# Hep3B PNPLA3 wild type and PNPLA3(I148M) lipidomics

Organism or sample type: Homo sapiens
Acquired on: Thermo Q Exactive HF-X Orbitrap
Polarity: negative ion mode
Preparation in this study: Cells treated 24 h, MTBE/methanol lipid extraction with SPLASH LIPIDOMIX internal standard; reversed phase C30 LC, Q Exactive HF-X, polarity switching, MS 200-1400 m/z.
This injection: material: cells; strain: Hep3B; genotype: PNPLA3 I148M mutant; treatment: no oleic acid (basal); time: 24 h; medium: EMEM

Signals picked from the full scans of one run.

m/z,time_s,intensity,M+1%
1478.022,679,1.0e6,79
1520.071,679,4.5e5,87
899.565,679,3.6e5,-
1504.037,680,8.0e5,95
760.514,681,1.3e7,45
721.503,681,2.7e6,45
1561.124,681,6.2e5,-
802.561,682,6.6e7,50
1625.063,682,4.9e5,100
231.931,683,2.2e6,-
764.458,683,4.4e5,-
885.550,684,2.1e8,52
1651.079,684,2.0e6,96
953.537,684,1.7e6,52
1643.111,684,1.5e6,102
1772.105,684,1.5e6,115
877.923,684,6.3e5,-
893.278,684,6.3e5,-
214.509,684,5.0e5,-
1617.093,684,4.4e5,98
221.387,684,4.1e5,-
762.598,684,3.9e5,33
221.394,684,3.7e5,-
764.524,685,9.8e7,48
1530.055,685,8.5e5,84
1562.126,685,3.2e5,-
832.511,686,1.6e6,45
1522.085,686,1.2e6,103
764.909,686,3.3e5,-
747.519,686,1.3e7,42
848.544,686,4.9e5,-
1548.096,686,3.7e5,94
1669.126,686,3.4e5,155
764.126,686,3.2e5,-
786.529,689,3.5e6,48
911.566,689,3.4e6,55
870.548,689,1.2e6,48
1586.135,689,4.3e5,-
849.549,689,3.5e5,-
790.538,691,5.1e6,51
1587.141,692,4.0e5,-
714.508,693,2.4e7,44
761.579,693,1.6e6,49
782.495,693,7.4e5,45
814.561,693,5.5e5,59
861.550,695,1.4e6,50
773.534,696,1.6e6,57
810.530,697,2.6e7,49
740.524,699,3.1e7,46
808.512,699,8.5e5,44
864.577,700,5.3e5,-
746.514,701,3.7e6,-
836.545,702,7.4e6,53
726.508,702,3.7e5,44
764.547,704,6.1e6,45
841.580,704,4.6e5,-
772.529,705,1.4e6,-
797.535,705,6.8e5,52
865.591,706,1.0e6,-
873.550,706,9.8e5,54
737.584,707,7.0e5,46
797.605,708,3.3e7,47
796.599,708,2.1e6,-
878.592,708,1.7e6,57
824.545,708,7.9e5,46
752.524,708,1.7e6,47
786.530,709,6.5e6,50
828.576,711,3.0e7,49
790.562,712,2.8e7,48
852.576,712,8.0e6,49
896.564,712,8.0e5,59
1096.700,713,7.0e5,64
858.550,714,7.8e5,54
709.552,715,2.8e6,44
854.591,715,9.4e6,51
817.580,716,3.8e6,-
775.550,716,2.7e6,-
849.550,716,3.8e5,-
731.543,716,3.3e5,-
801.566,717,8.9e5,-
740.524,718,9.3e6,47
810.567,718,3.2e5,-
816.577,719,7.3e6,-
818.584,719,9.9e5,24
764.524,720,3.8e7,47
702.508,720,3.9e6,44
832.511,720,9.5e5,66
887.566,721,1.1e7,53
911.566,722,1.7e6,53
766.538,723,1.3e7,47
728.524,725,7.1e6,43
840.576,725,2.5e6,54
866.592,725,7.7e5,48
722.514,726,4.7e6,45
235.926,727,6.0e5,-
757.647,728,3.4e5,49
778.538,729,2.8e6,48
536.505,729,2.0e6,39
820.512,729,6.8e5,46
582.510,730,2.4e7,39
752.524,730,1.8e7,47
650.498,730,1.3e7,41
572.481,730,1.1e6,40
599.501,730,1.0e6,42
668.547,730,4.2e5,39
748.529,731,3.9e6,46
862.559,731,5.6e5,44
812.545,735,1.4e7,51
774.529,735,3.2e6,44
899.566,735,1.4e6,54
836.544,735,1.8e6,53
814.601,735,8.1e5,30
761.534,736,3.6e5,-
793.629,737,7.2e5,-
813.597,738,1.6e6,-
248.960,741,2.6e6,-
842.593,741,1.4e6,-
728.524,744,2.5e6,45
754.540,744,8.4e5,48
838.597,744,4.0e5,50
794.632,744,3.5e5,-
843.594,746,8.9e5,44
904.607,747,9.0e5,62
775.598,748,1.1e7,49
913.581,748,3.2e6,57
676.514,748,9.1e5,43
608.526,749,1.3e6,50
715.575,749,6.1e5,58
878.592,750,7.3e6,52
740.524,750,3.3e6,48
880.606,750,6.2e6,49
778.561,751,7.6e7,46
846.548,751,1.8e6,49
1512.120,751,8.2e5,97
908.521,751,3.2e5,-
887.566,752,7.2e6,54
793.557,752,1.6e6,-
719.541,752,7.9e5,26
1538.136,754,2.4e6,98
804.983,754,6.1e5,-
766.540,755,4.6e6,50
816.552,755,1.5e6,53
906.623,755,1.2e6,48
214.511,755,4.3e5,-
804.436,755,3.7e5,-
797.970,756,9.5e5,-
811.265,756,8.9e5,-
201.149,756,4.4e5,-
798.961,756,4.3e5,-
812.280,756,4.0e5,-
821.568,756,3.9e5,-
804.577,757,2.5e8,49
1564.152,757,7.5e6,94
872.563,757,4.7e6,-
201.143,757,5.0e5,-
806.016,757,3.8e5,-
790.540,758,3.9e7,50
745.558,758,2.6e6,32
1550.116,758,1.7e6,98
875.568,758,5.6e5,49
858.528,758,5.2e5,62
804.647,758,1.6e6,44
804.690,758,6.4e5,100
794.550,758,5.8e5,54
1632.141,758,4.7e5,83
918.555,758,4.1e5,-
873.567,759,2.1e6,-
934.536,760,5.9e5,-
939.596,760,4.7e5,46
214.507,760,3.6e5,-
690.507,761,8.4e5,-
1590.167,762,2.4e6,90
874.571,762,6.1e5,-
937.612,762,3.7e5,54
830.592,764,5.5e7,50
838.560,764,2.3e6,62
770.572,764,8.9e5,50
1593.179,764,4.6e5,-
691.512,764,4.1e5,-
1616.183,764,4.9e5,84
649.515,764,3.6e5,-
898.580,765,1.2e6,53
863.566,766,2.9e6,54
818.571,766,2.1e6,48
834.603,766,3.2e5,-
584.526,767,4.3e5,51
1476.100,768,1.2e6,86
801.614,768,9.5e5,57
748.529,768,9.2e5,-
716.524,769,5.5e7,43
784.512,769,1.1e6,47
754.540,769,7.5e5,45
1434.054,769,3.3e5,71
1502.116,770,1.3e6,100
1460.070,770,4.2e5,108
901.581,773,1.2e6,38
742.540,773,7.2e7,47
810.527,773,2.2e6,52
881.611,773,1.6e6,-
1486.083,773,6.0e5,85
